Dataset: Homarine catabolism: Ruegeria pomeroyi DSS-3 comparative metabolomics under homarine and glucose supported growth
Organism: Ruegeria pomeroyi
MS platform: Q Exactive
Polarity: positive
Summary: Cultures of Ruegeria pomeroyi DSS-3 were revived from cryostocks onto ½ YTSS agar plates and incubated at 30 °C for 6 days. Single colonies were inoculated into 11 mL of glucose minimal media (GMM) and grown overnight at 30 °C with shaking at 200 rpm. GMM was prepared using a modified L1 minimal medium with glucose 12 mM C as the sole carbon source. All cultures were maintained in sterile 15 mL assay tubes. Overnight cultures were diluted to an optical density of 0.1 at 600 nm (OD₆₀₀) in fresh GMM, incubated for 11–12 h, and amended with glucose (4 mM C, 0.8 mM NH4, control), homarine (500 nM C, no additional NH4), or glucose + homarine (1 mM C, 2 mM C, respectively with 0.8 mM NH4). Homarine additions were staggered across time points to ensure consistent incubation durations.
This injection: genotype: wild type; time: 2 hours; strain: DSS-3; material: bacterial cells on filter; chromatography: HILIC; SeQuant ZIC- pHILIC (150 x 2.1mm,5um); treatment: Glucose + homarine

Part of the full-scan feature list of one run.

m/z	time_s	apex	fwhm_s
284.1341	128	2.5e5	6
239.1391	130	6.6e5	24
110.0604	130	2.5e5	9
135.0967	132	5.2e5	7
118.0654	132	3.3e5	7
202.1803	134	3.6e6	8
284.1704	134	2.4e6	5
267.1439	134	1.1e6	5
168.1231	134	1.0e6	4
249.1335	134	4.2e5	4
264.1080	134	3.4e5	4
90.0556	134	2.8e5	4
172.0969	134	2.5e5	4
314.1851	134	2.5e5	5
99.0446	134	2.3e5	6
872.3334	134	2.0e5	9
98.0718	135	7.7e6	3
151.0969	135	1.9e6	5
102.0667	135	7.4e5	3
100.0762	135	6.7e5	10
208.1194	135	5.1e5	4
205.1083	135	3.1e5	3
109.0764	135	3.0e5	3
204.1241	135	2.3e5	4
223.1185	135	2.0e5	4
101.0714	136	5.0e6	3
73.0768	136	4.3e6	3
112.0873	136	4.0e6	3
97.0766	136	3.2e6	3
83.0610	136	2.6e6	578
140.0819	136	2.3e6	3
137.0823	136	2.0e6	3
110.0717	136	2.0e6	3
122.0715	136	1.9e6	3
124.0872	136	1.6e6	3
87.0923	136	1.4e6	3
136.0870	136	1.3e6	3
154.0976	136	1.2e6	3
85.0767	136	1.1e6	3
145.0972	136	8.2e5	3
117.0662	136	8.2e5	4
217.1197	136	7.9e5	3
164.0932	136	7.7e5	3
84.0563	136	7.4e5	3
103.0870	136	7.4e5	3
125.0824	136	7.2e5	3
126.0664	136	7.0e5	3
111.0921	136	7.0e5	3
95.0609	136	6.7e5	4
127.0868	136	6.0e5	3
113.0713	136	6.0e5	3
115.0869	136	5.9e5	3
193.1085	136	5.9e5	3
89.0715	136	5.8e5	5
125.0712	136	5.5e5	3
220.1194	136	5.4e5	3
166.0976	136	5.4e5	5
150.1027	136	5.2e5	4
152.0819	136	5.1e5	3
126.1028	136	4.6e5	4
131.0817	136	4.5e5	5
87.0559	136	4.4e5	4
175.0979	136	4.3e5	3
99.0558	136	4.2e5	3
138.0663	136	4.0e5	3
114.0665	136	4.0e5	3
86.0607	136	4.0e5	39
177.1135	136	3.5e5	4
100.0510	136	3.3e5	4
75.0560	136	3.3e5	4
111.0557	136	2.9e5	4
139.0867	136	2.8e5	3
266.1600	136	2.8e5	4
202.1088	136	2.8e5	3
153.0771	136	2.8e5	5
60.0645	136	2.5e5	85
81.0454	136	2.5e5	5
161.0821	136	2.4e5	3
232.1195	136	2.2e5	3
188.0931	136	2.1e5	3
99.0922	136	2.1e5	3
233.1145	136	2.0e5	4
216.1243	136	2.0e5	3
141.1135	137	2.0e5	201
209.1024	142	2.2e5	11
298.0970	144	2.7e5	25
276.1079	145	2.2e5	11
200.2374	153	1.0e6	53
118.0655	162	3.6e5	32
123.0555	167	6.5e5	21
118.0654	176	3.3e5	19
234.0771	186	7.6e5	30
118.0655	193	3.0e5	10
98.0718	199	3.8e5	4
112.0873	199	2.7e5	4
124.0395	205	1.4e6	36
171.0844	206	1.8e6	24
153.0739	206	8.9e5	23
152.0707	220	2.2e5	15
170.0813	221	1.6e6	15
